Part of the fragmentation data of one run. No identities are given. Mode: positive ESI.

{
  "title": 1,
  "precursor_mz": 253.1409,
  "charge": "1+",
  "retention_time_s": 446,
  "ions": [[134.9810, 100], [197.0531, 77], [98.9760, 65], [140.9780, 61], [56.9801, 56], [123.0780, 52], [80.9621, 49], [179.0931, 32], [221.1391, 26], [83.0110, 25], [184.9010, 24], [136.9721, 23], [90.9741, 22], [195.0581, 21], [68.9740, 21], [97.0201, 19], [207.0801, 19], [85.0481, 18], [113.0390, 18], [111.0780, 17], [133.0000, 17], [116.9820, 16]]
}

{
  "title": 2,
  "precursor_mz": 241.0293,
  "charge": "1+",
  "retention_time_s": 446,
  "ions": [[104.9810, 100], [91.0421, 22], [222.9960, 20], [100.0900, 18], [142.1260, 11], [56.9371, 9], [68.9020, 9], [83.0520, 8], [121.0780, 7], [212.9990, 7], [81.0300, 6], [158.9970, 6], [196.9781, 6], [97.0310, 5], [54.9731, 5], [199.0981, 5], [95.0810, 5], [114.0441, 5], [85.0320, 5], [88.0051, 5], [64.9270, 4], [181.1580, 4]]
}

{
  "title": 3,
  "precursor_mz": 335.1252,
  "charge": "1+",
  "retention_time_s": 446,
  "ions": [[80.9441, 100], [82.9350, 46], [90.9751, 26], [140.9100, 21], [149.0450, 15], [198.9941, 15], [277.1290, 12], [102.0581, 11], [217.0020, 10], [317.1031, 9], [289.1360, 8], [285.0170, 8], [218.9710, 8], [203.1480, 7], [208.9760, 7], [158.9890, 6], [274.8330, 6], [161.0020, 6], [123.1340, 6], [84.1040, 6], [279.1160, 6], [163.0081, 6]]
}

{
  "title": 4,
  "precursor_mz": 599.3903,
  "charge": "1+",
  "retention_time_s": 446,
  "ions": [[599.3931, 100], [184.1010, 42], [216.1010, 40], [298.1971, 39], [385.2300, 24], [499.2850, 13], [302.1211, 8], [123.1320, 7], [166.0810, 7], [84.0810, 5], [202.0840, 4], [285.1790, 4], [416.2210, 4], [459.2321, 2], [81.0650, 2], [467.3951, 2], [324.1470, 2], [158.9551, 1], [345.1600, 1], [411.4030, 1], [90.9660, 1], [242.2010, 1]]
}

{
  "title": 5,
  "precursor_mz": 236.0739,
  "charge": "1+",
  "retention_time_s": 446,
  "ions": [[219.0810, 100], [140.9910, 65], [94.9780, 48], [57.0201, 31], [180.0450, 18], [104.9670, 11], [77.0020, 9], [57.9080, 9], [102.0770, 8], [104.0070, 7], [179.1131, 6], [55.9730, 6], [175.9890, 5], [218.1080, 5], [120.0071, 5], [171.1731, 4], [124.0020, 3], [58.9880, 3], [176.9580, 3], [208.1550, 3], [109.1170, 3], [204.2241, 2]]
}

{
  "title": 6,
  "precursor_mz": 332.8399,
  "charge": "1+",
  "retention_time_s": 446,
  "ions": [[80.8970, 100], [134.9751, 18], [90.9280, 17], [216.1960, 10], [196.9880, 9], [143.0920, 9], [202.1420, 9], [217.0580, 9], [123.0810, 8], [128.9771, 8], [158.9610, 6], [206.8660, 5], [275.1010, 5], [148.8731, 4], [273.0381, 4], [98.9571, 4], [264.9460, 4], [145.0840, 4], [166.9340, 3], [138.8170, 3], [272.6960, 3], [156.9750, 3]]
}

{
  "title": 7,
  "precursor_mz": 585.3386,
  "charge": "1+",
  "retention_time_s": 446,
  "ions": [[216.0580, 100], [372.1901, 65], [217.0580, 63], [123.0891, 46], [202.0510, 20], [371.3071, 19], [80.9580, 18], [123.9400, 16], [386.1720, 15], [184.1340, 14], [468.2210, 9], [285.1701, 9], [82.9440, 8], [539.3260, 8], [203.0010, 8], [206.9770, 8], [175.9130, 7], [568.4681, 7], [298.1880, 7], [185.1030, 7], [103.1000, 7], [115.1390, 7]]
}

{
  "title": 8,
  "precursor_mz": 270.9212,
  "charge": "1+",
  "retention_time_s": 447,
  "ions": [[135.0540, 100], [105.0011, 37], [202.9520, 8], [80.9350, 8], [117.0441, 7], [123.1180, 6], [82.9140, 5], [242.9030, 5], [90.9840, 5], [164.9490, 4], [144.9630, 4], [88.1041, 3], [212.9680, 3], [202.0560, 3], [143.0050, 2], [225.0290, 2], [57.9110, 2], [142.0870, 2], [220.7720, 2], [158.1491, 2], [253.0291, 1], [139.0591, 1]]
}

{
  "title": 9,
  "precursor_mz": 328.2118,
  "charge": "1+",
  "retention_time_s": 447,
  "ions": [[202.0630, 100], [238.9991, 62], [143.1221, 54], [81.0130, 53], [221.1171, 51], [228.1310, 50], [102.0350, 34], [216.1650, 31], [225.0590, 28], [144.9841, 26], [187.0070, 24], [84.0560, 19], [98.9930, 19], [159.0900, 18], [133.9630, 16], [184.1081, 16], [250.2470, 14], [243.1170, 13], [57.9520, 13], [192.0671, 12], [227.0570, 11], [245.2370, 11]]
}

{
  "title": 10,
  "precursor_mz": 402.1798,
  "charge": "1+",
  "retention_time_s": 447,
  "ions": [[99.0790, 100], [80.9440, 97], [225.9960, 89], [122.9911, 67], [296.1641, 65], [225.0441, 62], [240.1250, 49], [197.1371, 48], [91.0050, 48], [266.9120, 47], [82.9240, 47], [140.9950, 45], [239.0540, 43], [217.0030, 42], [208.9100, 37], [149.0100, 36], [334.9590, 34], [287.0261, 34], [171.0990, 33], [100.1160, 33], [185.0870, 32], [343.0400, 30]]
}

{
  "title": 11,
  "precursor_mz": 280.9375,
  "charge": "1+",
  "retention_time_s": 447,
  "ions": [[82.9560, 100], [222.9751, 72], [144.9310, 67], [80.9660, 57], [91.0150, 54], [266.9230, 30], [105.0100, 29], [220.8660, 27], [123.0060, 19], [264.9720, 18], [175.0070, 18], [244.9840, 18], [213.0220, 18], [234.9210, 17], [263.0430, 15], [165.0230, 13], [73.0360, 12], [56.9711, 11], [151.0680, 11], [193.0560, 11], [137.0270, 10], [132.9530, 10]]
}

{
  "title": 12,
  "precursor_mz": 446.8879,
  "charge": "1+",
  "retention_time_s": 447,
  "ions": [[135.0470, 100], [310.9231, 57], [242.8801, 56], [175.0350, 40], [80.9480, 38], [271.0430, 36], [328.9380, 30], [106.9850, 29], [360.8860, 28], [252.8401, 25], [330.8940, 23], [320.8720, 21], [91.0181, 21], [389.0561, 20], [361.2371, 20], [379.2000, 18], [203.0760, 18], [185.0120, 17], [230.9331, 16], [406.9620, 15], [327.0730, 15], [358.9930, 15]]
}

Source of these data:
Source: Homo sapiens
MS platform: Orbitrap Eclipse
Preparation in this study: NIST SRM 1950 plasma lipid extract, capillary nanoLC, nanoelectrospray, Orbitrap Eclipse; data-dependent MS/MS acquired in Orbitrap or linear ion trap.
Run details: method: MS/MS in quadrupole linear ion trap; material: plasma (NIST SRM 1950 reference material)
Project: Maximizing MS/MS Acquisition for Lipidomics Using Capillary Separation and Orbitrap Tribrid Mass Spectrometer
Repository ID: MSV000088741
